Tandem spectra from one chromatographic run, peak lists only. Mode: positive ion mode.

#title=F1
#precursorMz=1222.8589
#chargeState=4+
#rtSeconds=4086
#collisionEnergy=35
peak_mz	RelativeIntensity
1090.1519	100
990.2236	45
878.3494	23
1091.1785	22
991.1862	18
1486.7660	14
1346.5293	12
1371.1951	11
979.1777	10
778.1561	9
978.3248	9
1265.8347	9
666.2679	9
1269.8296	9

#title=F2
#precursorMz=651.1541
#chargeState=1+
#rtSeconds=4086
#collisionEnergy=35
peak_mz	RelativeIntensity
271.1456	100
519.1523	65
433.2280	6
565.2247	4
475.0658	4
403.3041	2
632.5116	2
618.4023	2
633.3017	2
501.3669	1

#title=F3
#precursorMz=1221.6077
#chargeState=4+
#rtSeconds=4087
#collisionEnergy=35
peak_mz	RelativeIntensity
1090.1934	100
990.1561	92
878.1748	50
978.0798	43
890.1897	25
778.2994	12
746.2203	10
928.6687	9
1373.9901	7
645.3201	7
1113.4279	7
1536.7771	5
1203.6605	5
865.9586	5

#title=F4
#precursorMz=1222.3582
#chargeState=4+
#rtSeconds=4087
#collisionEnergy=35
peak_mz	RelativeIntensity
1090.1260	100
990.1675	60
1091.2322	58
878.0312	37
978.1355	27
1105.4227	22
991.1538	21
890.1101	17
1128.3513	16
1070.7219	13
766.1619	11
957.9045	8
1203.7635	8
778.0568	8

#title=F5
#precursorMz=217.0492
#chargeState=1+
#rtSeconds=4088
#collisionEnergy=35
peak_mz	RelativeIntensity
201.9579	100
184.9705	36
188.9789	21
173.0818	21
161.0785	9
117.0933	2
144.9013	2
115.0030	2
157.9331	1
203.0319	1

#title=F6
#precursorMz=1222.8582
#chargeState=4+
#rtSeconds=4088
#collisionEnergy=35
peak_mz	RelativeIntensity
1090.1471	100
878.1025	35
990.1654	34
1091.1859	27
1275.3655	26
1062.8147	22
890.0381	17
978.0927	16
1304.3263	14
991.0977	13
1466.2650	12
646.9473	12
1535.4689	12
778.5940	10

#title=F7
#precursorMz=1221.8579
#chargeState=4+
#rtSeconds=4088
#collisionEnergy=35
peak_mz	RelativeIntensity
1090.2251	100
990.1659	71
978.1766	19
878.2904	18
778.3954	17
890.1892	13
654.0941	8
879.0626	7
1008.9934	7
759.0562	6
1070.1528	6
867.3331	6
675.3180	4
766.2020	4

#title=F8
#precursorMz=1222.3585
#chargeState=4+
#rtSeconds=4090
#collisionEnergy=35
peak_mz	RelativeIntensity
1090.0028	100
990.1729	71
1091.1445	57
878.1598	42
978.1252	24
890.1621	21
1203.5001	21
990.8665	18
869.8389	15
765.8732	13
979.0240	12
879.2852	11
554.2672	11
595.3264	8

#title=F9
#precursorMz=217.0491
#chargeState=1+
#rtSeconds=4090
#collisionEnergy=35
peak_mz	RelativeIntensity
201.9807	100
184.9519	36
189.0430	26
173.0199	16
160.9749	8
199.1190	3
158.0420	2
117.0609	2
115.0059	1
145.0572	1

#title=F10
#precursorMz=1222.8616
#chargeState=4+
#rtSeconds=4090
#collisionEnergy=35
peak_mz	RelativeIntensity
1090.0413	100
990.2030	78
1091.2538	45
978.1235	39
1176.5746	38
878.1121	38
1306.4888	27
991.2802	25
879.0703	23
1163.6953	23
890.1810	22
766.2067	20
979.2441	18
1364.7010	15

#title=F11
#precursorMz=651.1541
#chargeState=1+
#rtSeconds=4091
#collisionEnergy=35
peak_mz	RelativeIntensity
271.0742	100
519.2310	58
565.2308	5
433.1508	5
475.1928	3
633.4310	3
632.5981	3
403.2065	2
501.0729	2
313.1370	1
607.1813	1

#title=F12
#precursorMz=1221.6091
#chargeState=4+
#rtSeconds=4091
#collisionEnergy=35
peak_mz	RelativeIntensity
1090.2275	100
978.1907	54
990.2185	51
878.0087	24
778.0596	23
890.1763	15
667.0545	8
766.0515	7
917.3402	6
1159.8253	6
866.2296	6
1080.0502	6
1198.9945	6
1122.5441	6

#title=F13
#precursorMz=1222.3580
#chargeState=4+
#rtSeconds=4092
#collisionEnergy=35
peak_mz	RelativeIntensity
1090.0601	100
990.2301	48
878.3663	32
978.1365	28
766.3206	15
1091.1633	10
646.3312	9
866.0236	9
890.0610	9
879.1085	9
979.1680	8
991.2590	8
778.1976	7
759.7550	7

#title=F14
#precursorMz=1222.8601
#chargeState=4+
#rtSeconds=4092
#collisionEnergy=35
peak_mz	RelativeIntensity
1090.1696	100
990.3558	56
1492.0087	47
878.1759	37
1091.1499	26
978.1632	19
1774.3119	19
1324.4275	18
1274.9248	18
890.0305	15
1675.4618	15
1465.6506	15
1466.5864	14
778.2157	14

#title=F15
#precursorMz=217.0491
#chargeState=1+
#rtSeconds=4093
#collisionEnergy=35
peak_mz	RelativeIntensity
202.0054	100
184.9898	39
189.0266	24
173.0990	16
161.0119	8
199.1715	2
158.0910	2
116.8845	2
115.0953	1
145.1165	1

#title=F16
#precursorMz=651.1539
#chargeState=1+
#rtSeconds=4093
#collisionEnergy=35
peak_mz	RelativeIntensity
271.0691	100
519.1987	62
433.0809	5
565.0668	4
633.3954	3
632.3550	3
475.1204	3
403.1730	2
313.2524	2
501.1330	1
607.2947	1
634.4858	1

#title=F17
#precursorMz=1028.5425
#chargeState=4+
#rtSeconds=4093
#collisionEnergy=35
peak_mz	RelativeIntensity
981.8768	100
1010.5577	80
1168.1876	66
1075.2385	53
788.5712	49
888.8689	48
1038.5397	45
950.5740	45
982.7148	42
1197.4438	37
1074.5789	34
1281.9338	33
889.7511	32
985.3224	32

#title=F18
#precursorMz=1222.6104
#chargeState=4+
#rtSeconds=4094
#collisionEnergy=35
peak_mz	RelativeIntensity
1090.1724	100
878.1041	29
978.2083	28
989.9963	23
1091.1191	20
890.2476	17
1465.6752	15
1274.6605	10
1159.3835	10
866.1885	9
991.3690	9
844.6959	8
1446.7783	7
1809.9430	7

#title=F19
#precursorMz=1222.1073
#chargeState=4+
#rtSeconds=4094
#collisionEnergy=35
peak_mz	RelativeIntensity
1090.1926	100
990.1086	42
878.0389	33
978.2217	18
979.0121	15
890.2882	13
1114.3801	12
1091.3765	9
857.9413	9
970.1545	8
1203.1965	7
990.9963	6
654.0203	6
463.0538	6

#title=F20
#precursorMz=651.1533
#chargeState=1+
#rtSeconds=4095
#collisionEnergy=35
peak_mz	RelativeIntensity
271.0773	100
519.1331	64
565.1508	6
433.1849	5
633.4326	4
475.2028	4
403.2607	3
632.5195	2
607.0350	2
313.0937	1

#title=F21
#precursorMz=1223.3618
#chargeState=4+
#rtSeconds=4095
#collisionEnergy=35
peak_mz	RelativeIntensity
1492.4095	100
1275.8032	46
1275.1042	37
1486.3081	26
1115.0452	22
1408.9247	22
1091.1072	18
1296.3754	16
991.3656	15
1132.2368	14
1912.8378	14
1236.7361	14
779.0908	13
806.1423	13

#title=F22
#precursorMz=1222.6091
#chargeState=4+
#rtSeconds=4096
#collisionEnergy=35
peak_mz	RelativeIntensity
1090.0500	100
990.2607	61
978.0887	24
878.1531	19
1203.8918	12
1090.9329	12
1204.8831	12
979.0630	11
1346.3203	11
890.0089	9
1127.4648	8
1045.7302	7
661.1675	7
1091.5360	7

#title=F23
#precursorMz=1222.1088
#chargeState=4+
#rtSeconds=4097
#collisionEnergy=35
peak_mz	RelativeIntensity
1090.1382	100
1222.0947	56
989.9946	39
890.1306	20
978.1384	17
878.2874	15
1114.4543	11
1091.3073	9
666.1923	8
979.2257	8
1150.1111	7
1057.3235	6
1177.8051	6
1207.2236	5

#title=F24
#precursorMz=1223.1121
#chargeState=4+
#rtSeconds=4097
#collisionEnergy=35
peak_mz	RelativeIntensity
1492.2223	100
990.3883	17
1408.8663	16
1269.4081	15
1275.0526	14
1045.5800	12
1466.3220	11
1114.9495	10
878.1307	10
1090.0139	10
1091.2987	10
1442.8422	10
1397.7754	9
928.2454	9

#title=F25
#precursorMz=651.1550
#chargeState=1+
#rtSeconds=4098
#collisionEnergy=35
peak_mz	RelativeIntensity
271.0756	100
519.1844	67
433.1082	6
565.2369	4
633.3742	4
632.4660	4
475.1962	3
403.2885	2
618.5166	1
313.2336	1

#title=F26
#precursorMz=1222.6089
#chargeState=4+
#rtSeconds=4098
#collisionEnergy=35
peak_mz	RelativeIntensity
1090.0574	100
990.1561	60
1091.2018	40
979.1255	31
978.1085	26
878.1324	24
778.2721	18
890.2664	11
1618.4098	11
879.2860	9
828.6423	8
1182.7223	8
1055.9142	8
766.1898	8

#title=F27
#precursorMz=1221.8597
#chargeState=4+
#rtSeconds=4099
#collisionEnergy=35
peak_mz	RelativeIntensity
1090.1210	100
990.0533	86
878.1290	42
978.1149	37
890.1323	29
766.0580	23
666.1763	13
957.8649	12
1185.8798	8
866.0403	8
1701.4603	8
1059.4138	7
532.1854	7
867.0884	6

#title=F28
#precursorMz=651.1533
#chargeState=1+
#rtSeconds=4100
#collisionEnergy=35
peak_mz	RelativeIntensity
271.1424	100
519.1238	60
565.1689	5
433.1449	4
632.8720	4
475.1532	3
633.5081	3
618.2930	2
403.0870	2
313.1653	2
501.0874	1
619.4883	1
607.4586	1
606.6210	1

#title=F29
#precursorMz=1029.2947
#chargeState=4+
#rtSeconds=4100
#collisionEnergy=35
peak_mz	RelativeIntensity
888.9821	100
982.2520	99
1010.4849	97
1262.6338	97
1074.7556	95
776.7084	74
1168.3108	66
1167.6090	64
968.4440	64
1169.1509	63
1011.4498	61
927.9622	41
1387.0281	40
925.5532	40

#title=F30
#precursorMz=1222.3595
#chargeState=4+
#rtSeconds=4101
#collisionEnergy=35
peak_mz	RelativeIntensity
1090.1837	100
990.2118	73
778.2448	31
1091.1323	27
977.8175	25
890.0374	22
991.0496	18
878.0060	12
979.1447	11
858.1749	9
978.4550	9
1251.2810	9
970.1637	8
878.9332	8

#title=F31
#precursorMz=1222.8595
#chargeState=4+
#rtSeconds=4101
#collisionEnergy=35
peak_mz	RelativeIntensity
1090.1160	100
1091.2451	44
890.1699	43
1176.4536	34
990.1321	33
778.4350	20
979.1866	20
978.2505	18
991.1537	15
566.2720	15
1268.9089	14
1115.1108	14
879.0892	13
1570.3705	11

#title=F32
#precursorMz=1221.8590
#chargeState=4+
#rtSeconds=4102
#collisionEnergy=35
peak_mz	RelativeIntensity
1090.0643	100
990.1847	49
878.1254	30
890.1932	20
978.1820	19
1203.5154	8
979.2482	8
666.2598	7
766.2303	7
1468.0315	5
634.0073	5
678.3422	5
555.4460	4
1117.4525	4

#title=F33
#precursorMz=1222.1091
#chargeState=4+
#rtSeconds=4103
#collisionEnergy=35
peak_mz	RelativeIntensity
1090.1047	100
878.1284	57
990.1218	51
1091.1862	44
890.2472	17
778.0096	13
666.1223	12
979.1224	12
1773.6849	9
865.9253	8
1171.8147	8
1108.4801	8
978.0354	8
555.0112	7

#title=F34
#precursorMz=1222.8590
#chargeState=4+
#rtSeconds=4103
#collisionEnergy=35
peak_mz	RelativeIntensity
1090.1633	100
1491.8966	48
990.3425	41
878.2462	24
978.0543	23
1091.0845	22
1263.0804	20
1414.7046	13
1107.7941	13
1176.5485	13
891.1429	12
867.2855	11
561.2721	11
1474.2439	10

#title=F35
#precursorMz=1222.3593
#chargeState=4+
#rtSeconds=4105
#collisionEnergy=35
peak_mz	RelativeIntensity
1090.1223	100
990.1548	54
978.1698	32
878.1584	30
1091.0587	16
1137.0156	14
958.0566	12
1485.7660	9
555.3155	8
1371.6771	7
879.3220	6
666.8650	6
979.0714	6
766.2130	5

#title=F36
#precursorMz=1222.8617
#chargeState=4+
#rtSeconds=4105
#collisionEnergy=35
peak_mz	RelativeIntensity
1090.0818	100
990.4318	52
1370.2985	47
1492.2770	41
1486.3446	38
978.1720	36
1091.0111	34
878.1521	33
1275.1636	26
979.3782	25
1257.7683	20
1270.4573	20
1682.0614	19
1810.8934	19

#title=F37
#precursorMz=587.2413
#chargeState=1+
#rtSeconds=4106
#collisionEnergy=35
peak_mz	RelativeIntensity
299.1726	100
569.3914	21
301.1628	10
298.1318	8
543.4987	5
271.2034	5
568.4449	4
300.1508	4
238.9872	3
211.1648	2
255.1986	2
542.4897	2
528.3493	2
513.2458	2

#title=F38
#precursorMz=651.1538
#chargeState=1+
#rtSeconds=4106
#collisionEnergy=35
peak_mz	RelativeIntensity
271.0653	100
519.2195	61
433.0707	5
565.1301	5
475.2445	4
633.5488	3
632.5098	2
604.2960	2
403.2321	2
501.3013	1
641.5900	1
313.0571	1

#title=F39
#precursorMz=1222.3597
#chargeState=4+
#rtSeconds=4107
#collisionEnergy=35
peak_mz	RelativeIntensity
1090.0995	100
990.1405	56
978.2688	41
878.2186	24
1091.0471	18
778.1978	12
890.1411	11
766.3477	11
1268.8987	9
1204.6948	9
979.2704	7
1203.7975	7
970.2015	7
1177.8983	7

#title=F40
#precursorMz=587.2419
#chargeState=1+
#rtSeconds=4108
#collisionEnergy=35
peak_mz	RelativeIntensity
299.1404	100
569.3477	21
301.1908	10
298.1704	8
271.2487	7
543.3619	5
300.1439	4
568.3393	4
211.1193	3
542.3544	2
513.5079	2
514.4012	2
527.3709	2
255.2277	2

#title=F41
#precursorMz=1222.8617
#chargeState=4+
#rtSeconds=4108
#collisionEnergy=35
peak_mz	RelativeIntensity
1090.1447	100
990.1108	59
1091.0281	39
1176.5977	27
1466.4200	25
1370.6704	24
978.1760	23
1491.8916	22
991.2129	21
1465.2601	16
878.0153	14
639.1495	12
938.9155	12
1800.8173	11

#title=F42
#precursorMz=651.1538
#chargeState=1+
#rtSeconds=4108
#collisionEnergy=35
peak_mz	RelativeIntensity
271.0978	100
519.2820	61
565.2115	6
433.1698	5
475.2708	3
633.2966	3
632.3568	2
501.1855	1
402.9745	1
618.2579	1
367.1000	1
607.0257	1
589.3253	1
605.2293	1

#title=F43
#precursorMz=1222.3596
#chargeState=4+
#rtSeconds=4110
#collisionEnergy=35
peak_mz	RelativeIntensity
1090.1174	100
990.1453	68
878.1677	34
1091.2014	25
890.2997	25
879.2212	18
991.1520	16
979.2668	16
758.1002	14
867.0236	12
978.0862	10
726.1315	10
777.8571	10
1131.9404	7

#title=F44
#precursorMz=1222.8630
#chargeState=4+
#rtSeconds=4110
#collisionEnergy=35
peak_mz	RelativeIntensity
1090.1030	100
990.2478	32
878.2845	29
978.2111	20
890.2496	13
1492.1586	13
766.1436	13
1091.0649	13
1408.4114	9
1176.0247	9
1259.4608	8
1052.3646	8
991.3145	8
754.0382	8

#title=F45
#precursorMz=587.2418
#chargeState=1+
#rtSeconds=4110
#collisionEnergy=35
peak_mz	RelativeIntensity
299.1603	100
569.3536	20
300.1337	17
301.1937	10
570.5015	7
543.3853	5
271.1696	5
211.0988	3
514.2849	3
239.1373	2
255.2481	2
302.2647	2
559.3219	2
544.3337	1

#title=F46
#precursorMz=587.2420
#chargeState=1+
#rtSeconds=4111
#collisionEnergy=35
peak_mz	RelativeIntensity
299.1771	100
569.4424	25
301.2787	11
271.1783	6
543.3658	5
300.2975	5
568.3332	4
211.1820	3
239.1844	3
527.3969	2
542.3923	2
255.2957	2
559.4276	2
513.3380	2

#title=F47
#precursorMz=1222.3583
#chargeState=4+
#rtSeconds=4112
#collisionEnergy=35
peak_mz	RelativeIntensity
1090.1150	100
990.0173	44
1091.2722	28
878.0381	18
978.1433	14
889.9952	13
1346.5536	13
766.2605	12
979.0139	10
866.3031	10
1070.2845	9
1059.1155	9
1193.7761	8
666.5822	7

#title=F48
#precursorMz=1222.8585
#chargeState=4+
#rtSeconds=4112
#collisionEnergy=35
peak_mz	RelativeIntensity
1090.1423	100
990.1384	45
978.1754	34
1491.7306	27
1091.1581	26
942.4022	15
666.3593	11
1372.6042	11
879.2764	10
991.0637	9
1138.3239	9
1186.5336	9
1137.5615	9
878.0742	9

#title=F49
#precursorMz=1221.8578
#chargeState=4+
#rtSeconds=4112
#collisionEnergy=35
peak_mz	RelativeIntensity
1090.1675	100
990.1281	63
978.2042	45
878.0284	29
890.1090	17
778.1732	10
766.1962	9
879.0734	9
1547.2357	7
543.2423	6
991.1458	6
1549.4285	5
1042.6257	5
769.9656	5

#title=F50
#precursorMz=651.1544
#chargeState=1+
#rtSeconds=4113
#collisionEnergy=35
peak_mz	RelativeIntensity
271.0794	100
519.1646	62
565.2262	5
633.3345	4
433.2587	4
475.2256	3
403.1254	3
632.4153	2
313.1661	2
501.2209	1
604.5737	1
607.3760	1

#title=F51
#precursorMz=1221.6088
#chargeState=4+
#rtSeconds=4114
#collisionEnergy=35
peak_mz	RelativeIntensity
1090.0992	100
990.0842	42
878.1371	34
1091.2065	32
991.1683	21
979.0874	11
1203.7094	10
890.1450	10
766.2653	9
1491.2560	8
958.0728	7
1223.1300	7
1177.1953	6
1084.2107	6

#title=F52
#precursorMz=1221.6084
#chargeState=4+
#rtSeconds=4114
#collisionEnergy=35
peak_mz	RelativeIntensity
1090.2075	100
990.1387	48
1091.2971	31
890.0812	31
878.0852	28
1223.4175	21
977.9581	20
879.0406	19
991.2638	14
603.3279	12
865.9778	11
1334.9366	10
1784.2194	10
1070.4338	9

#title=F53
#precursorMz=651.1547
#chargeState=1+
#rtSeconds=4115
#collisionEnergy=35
peak_mz	RelativeIntensity
271.0707	100
519.1594	58
433.1396	5
565.1971	5
403.1990	3
475.1445	3
633.3383	2
618.4774	2
313.0625	1
604.1599	1
632.4160	1

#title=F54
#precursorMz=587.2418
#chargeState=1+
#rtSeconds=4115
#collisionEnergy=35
peak_mz	RelativeIntensity
299.1270	100
569.3943	19
300.1408	17
301.1865	12
570.3663	6
543.4431	6
271.1268	5
211.1043	3
239.0392	2
255.2623	2
544.5277	2
302.2817	2
273.2073	2
212.1682	1

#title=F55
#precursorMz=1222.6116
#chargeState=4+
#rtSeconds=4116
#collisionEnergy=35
peak_mz	RelativeIntensity
1090.1467	100
990.2078	34
890.1129	21
991.1433	19
978.1221	17
1091.1959	17
878.3230	11
1123.6631	11
866.0388	10
1275.1034	8
765.9928	6
979.3922	6
1775.0624	6
667.3270	5

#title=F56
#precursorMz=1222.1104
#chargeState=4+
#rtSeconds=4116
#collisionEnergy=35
peak_mz	RelativeIntensity
1090.1418	100
990.1902	46
977.9962	19
1091.2224	16
878.0297	14
890.2313	12
1369.6400	7
1070.0793	7
879.0934	6
895.2090	6
1339.5684	5
1203.5151	5
778.2254	4
778.9797	4

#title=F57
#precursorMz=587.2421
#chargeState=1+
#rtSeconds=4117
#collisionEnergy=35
peak_mz	RelativeIntensity
299.1911	100
569.4290	23
298.3056	13
301.2321	11
271.1669	6
543.4333	6
568.3643	5
300.2135	4
211.1192	3
542.3961	3
514.4085	2
527.3102	2
239.1827	2
541.3421	2

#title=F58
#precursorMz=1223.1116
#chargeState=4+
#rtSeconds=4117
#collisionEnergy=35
peak_mz	RelativeIntensity
1091.1003	100
1223.1244	99
1090.2610	61
1275.1589	52
991.0895	50
979.3063	48
1057.4755	47
1182.9514	46
1371.1611	44
1492.2460	43
1383.8293	42
912.3840	39
1176.8511	37
1408.9772	36

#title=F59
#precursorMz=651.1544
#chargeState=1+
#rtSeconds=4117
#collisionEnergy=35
peak_mz	RelativeIntensity
271.0959	100
519.1476	56
565.1063	7
433.0991	5
633.0768	5
475.0434	3
403.2723	2
604.2183	1
607.3474	1
501.3266	1

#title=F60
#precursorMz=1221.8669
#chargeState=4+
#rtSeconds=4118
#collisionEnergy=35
peak_mz	RelativeIntensity
1090.0886	100
990.2435	48
1091.2015	21
890.1196	13
878.3719	13
1485.7188	11
978.3058	9
1070.1223	8
766.0542	8
866.0542	7
891.1500	7
979.2697	5
774.1908	5
1266.4563	4

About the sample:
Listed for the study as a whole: Petroselinum crispum, blank sample
MS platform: LTQ-FT (Thermo Fisher Scientific)
Sample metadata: treatment: cultivation shelf grown, 15N labeled; organism: Petroselinum crispum; cultivar: Paramount; tissue: shoot
Project: LC-MS analysis of parsley
